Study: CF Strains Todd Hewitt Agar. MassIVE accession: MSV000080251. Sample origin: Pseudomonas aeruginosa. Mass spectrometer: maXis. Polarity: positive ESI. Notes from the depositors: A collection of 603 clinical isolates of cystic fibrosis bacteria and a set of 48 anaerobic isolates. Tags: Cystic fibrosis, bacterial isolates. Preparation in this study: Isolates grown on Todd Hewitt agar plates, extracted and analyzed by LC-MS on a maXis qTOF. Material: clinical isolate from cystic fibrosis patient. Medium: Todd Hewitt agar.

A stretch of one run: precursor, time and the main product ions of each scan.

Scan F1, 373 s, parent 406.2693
m/e	Intensity %
97.9656	17
124.0779	12
131.0028	12
153.1000	28
162.0944	21
163.1004	24
169.0543	12
169.1111	14
210.9681	12
235.1779	52
262.1914	100
263.1880	18
281.2016	17
322.2090	19

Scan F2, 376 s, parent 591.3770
m/e	Intensity %
226.1062	15
270.1853	20
271.2029	15
272.1996	18
273.2036	10
294.1830	11
295.1930	10
308.2934	11
309.1015	10
320.1821	100
320.2219	12
321.1855	28
325.3210	20
423.2003	11

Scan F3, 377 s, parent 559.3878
m/e	Intensity %
159.0650	2
164.9950	3
176.9052	2
257.0118	2
270.1301	3
270.1831	17
271.7334	3
272.2001	100
273.2022	22
284.1945	3
288.1953	59
289.2003	13
290.1989	4
292.1603	3

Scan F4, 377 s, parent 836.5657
m/e	Intensity %
144.9551	5
174.0139	5
181.1823	6
247.0302	6
272.2067	9
292.1681	8
294.1818	100
295.1836	19
296.1851	7
312.1885	15
437.1897	6
564.2675	5
565.3727	10
566.3769	7

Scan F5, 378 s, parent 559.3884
m/e	Intensity %
65.9244	4
159.0666	5
182.8320	4
198.1273	4
210.8325	4
270.1845	22
272.1999	100
273.2051	24
288.1940	97
289.1991	29
290.2000	4
294.1823	4
455.6621	4
467.1013	4

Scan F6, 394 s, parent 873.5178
m/e	Intensity %
233.1551	2
317.1425	2
335.1540	6
336.1630	2
353.1598	10
539.2625	4
540.2679	4
541.2781	2
595.3315	100
595.4446	3
596.3333	48
597.3306	10
613.3398	7
614.3335	2

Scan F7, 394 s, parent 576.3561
m/e	Intensity %
149.0596	3
167.0708	2
301.1770	100
302.1801	13
317.1402	3
319.1808	2
320.1957	2
335.1494	2
353.1640	3
539.2665	16
540.2674	5
541.2655	2

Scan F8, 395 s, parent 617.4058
m/e	Intensity %
122.0655	6
155.0998	8
241.1879	7
298.2155	11
301.1859	6
320.1976	100
321.1999	37
322.2073	10
323.1529	9
338.2003	8
338.2346	7
338.8125	8
339.1367	22
407.1842	6

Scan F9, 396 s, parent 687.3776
m/e	Intensity %
227.9274	10
229.1536	7
317.1394	13
335.1520	16
336.1625	15
347.2037	8
353.1661	12
354.1761	7
409.1906	100
410.1922	27
411.1883	8
500.7072	8
595.3412	9
596.3337	9

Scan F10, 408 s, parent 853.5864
m/e	Intensity %
99.0786	11
150.9739	11
175.1306	11
251.1472	11
301.1262	13
323.2083	14
345.1773	11
439.2550	12
527.2924	10
577.1387	11
594.1202	12
595.1140	11
743.1116	11
853.5848	100

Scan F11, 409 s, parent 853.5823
m/e	Intensity %
176.0603	10
233.1735	15
251.1720	9
292.2166	10
300.7326	10
345.2285	10
353.0549	10
366.2304	9
408.3009	9
551.4984	12
559.0997	10
693.4100	10
767.3165	10
853.5862	100

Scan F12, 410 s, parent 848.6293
m/e	Intensity %
105.0729	14
117.0901	100
118.0985	14
157.1216	14
164.9414	17
175.1334	45
177.1327	16
233.1741	16
245.1592	14
247.1459	14
291.2265	18
724.4352	14
763.2409	18
848.6248	28

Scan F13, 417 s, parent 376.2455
m/e	Intensity %
102.0949	16
167.0717	16
183.1197	13
185.1022	13
205.0194	12
209.0841	12
219.1687	12
264.0681	15
264.1201	18
265.1224	13
266.0423	13
282.1376	12
288.8486	12
376.2461	100

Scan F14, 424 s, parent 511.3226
m/e	Intensity %
80.9449	10
95.0732	12
125.0848	11
152.1041	12
157.1243	10
179.9723	10
233.2067	12
249.1596	16
267.1568	100
277.1510	14
313.2184	11
337.1769	18
353.1182	11
389.9888	12

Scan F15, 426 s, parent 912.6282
m/e	Intensity %
131.0005	11
164.9185	13
174.0088	14
233.1764	12
295.1975	12
331.1917	13
403.1912	12
540.1550	11
582.3068	11
661.4413	12
708.3350	12
792.3187	12
908.6886	18
912.6303	100

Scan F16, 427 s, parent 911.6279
m/e	Intensity %
117.0980	12
175.1324	11
223.8820	6
233.1766	7
337.2344	6
350.2592	6
456.1546	6
490.2426	6
582.1300	7
763.0552	6
820.7726	7
837.9359	6
907.7028	8
911.6256	100

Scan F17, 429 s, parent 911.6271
m/e	Intensity %
117.0891	10
175.1277	16
233.2038	10
267.1393	12
313.1779	10
385.2921	10
401.2139	10
509.2888	12
531.3162	9
621.8811	9
645.3992	11
656.9143	10
908.6935	10
911.6276	100

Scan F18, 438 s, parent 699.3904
m/e	Intensity %
154.1336	12
158.9011	14
171.1571	12
316.1116	12
340.1941	13
349.2441	15
367.2130	27
405.3699	13
407.2767	35
408.2765	24
504.2505	15
553.3266	17
554.3549	16
699.3925	100

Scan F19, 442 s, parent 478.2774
m/e	Intensity %
91.0579	6
124.1198	6
165.1256	7
177.0933	10
213.0902	7
222.1161	9
223.1173	11
236.1336	6
279.1573	6
301.1295	6
361.1356	6
366.0710	6
422.2165	21
478.2785	100

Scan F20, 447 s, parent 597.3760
m/e	Intensity %
222.0535	7
281.1355	6
301.1395	13
319.1558	6
319.2233	100
320.2284	19
321.2012	25
322.2080	8
342.1587	6
422.2647	8
523.2732	6
589.3756	7
595.3825	31
597.3845	7

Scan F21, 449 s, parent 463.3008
m/e	Intensity %
97.0271	8
112.0457	6
128.0396	6
139.1269	8
147.0832	6
167.0670	6
171.0630	10
282.0500	6
337.2152	6
346.1985	7
361.2137	7
406.2520	8
455.8688	6
463.2994	100

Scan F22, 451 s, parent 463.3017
m/e	Intensity %
80.9467	4
81.0701	5
130.0919	5
150.0590	5
155.1050	4
176.0496	4
218.0751	5
221.0472	6
241.0400	5
251.1687	5
286.1888	6
293.1803	5
337.1626	12
463.3011	100

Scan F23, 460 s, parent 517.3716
m/e	Intensity %
139.0810	13
157.1200	13
163.0761	14
246.0390	14
256.1577	13
371.2390	16
389.2501	28
390.2562	13
415.1884	13
431.2972	15
447.2937	56
505.3323	49
506.3308	17
517.3719	100

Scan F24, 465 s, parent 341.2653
m/e	Intensity %
83.0854	8
98.9755	7
105.0689	8
146.0606	7
159.0712	8
163.0753	8
172.0800	7
175.0514	6
177.1036	9
185.0210	6
202.1064	6
254.2340	6
322.3398	11
341.2637	100

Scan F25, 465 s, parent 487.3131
m/e	Intensity %
83.0872	24
86.0971	26
105.0709	23
147.1148	25
176.0681	25
177.0871	42
223.1429	25
228.1255	24
273.1190	46
274.1122	33
281.1565	23
291.1276	91
376.1943	38
487.3123	100

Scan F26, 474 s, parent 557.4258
m/e	Intensity %
200.1217	4
290.2072	100
291.2097	19
292.2186	5
367.2221	6
469.3433	6
501.3235	4
529.3636	13
530.3643	4
531.3602	3
554.3214	4
554.3686	8
554.8705	17
555.3702	7

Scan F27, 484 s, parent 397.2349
m/e	Intensity %
123.0831	12
124.0775	13
129.9696	12
165.0871	11
167.0751	11
169.1267	11
176.0418	11
192.9762	14
195.1195	11
216.1507	11
246.9024	15
259.1709	11
285.1077	53
397.2340	100

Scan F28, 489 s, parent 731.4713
m/e	Intensity %
85.1054	13
221.2341	9
233.1680	10
375.2851	15
376.2935	9
377.2297	100
377.2787	10
378.2290	31
379.2452	12
393.2275	11
589.5190	14
591.5299	27
686.4302	12
687.4452	10

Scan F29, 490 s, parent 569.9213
m/e	Intensity %
108.0865	66
117.0907	78
137.1088	36
157.1208	34
175.1333	100
215.1464	35
233.1745	75
291.2171	38
331.2139	37
371.2448	46
396.2362	35
505.3328	43
567.3123	52
567.3237	36

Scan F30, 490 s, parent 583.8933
m/e	Intensity %
117.0920	47
157.1030	17
175.1342	14
186.1241	17
215.1428	16
244.1661	31
302.2031	12
313.1999	15
387.2325	12
389.2506	32
447.2945	23
448.3011	15
505.3257	14
583.8925	100
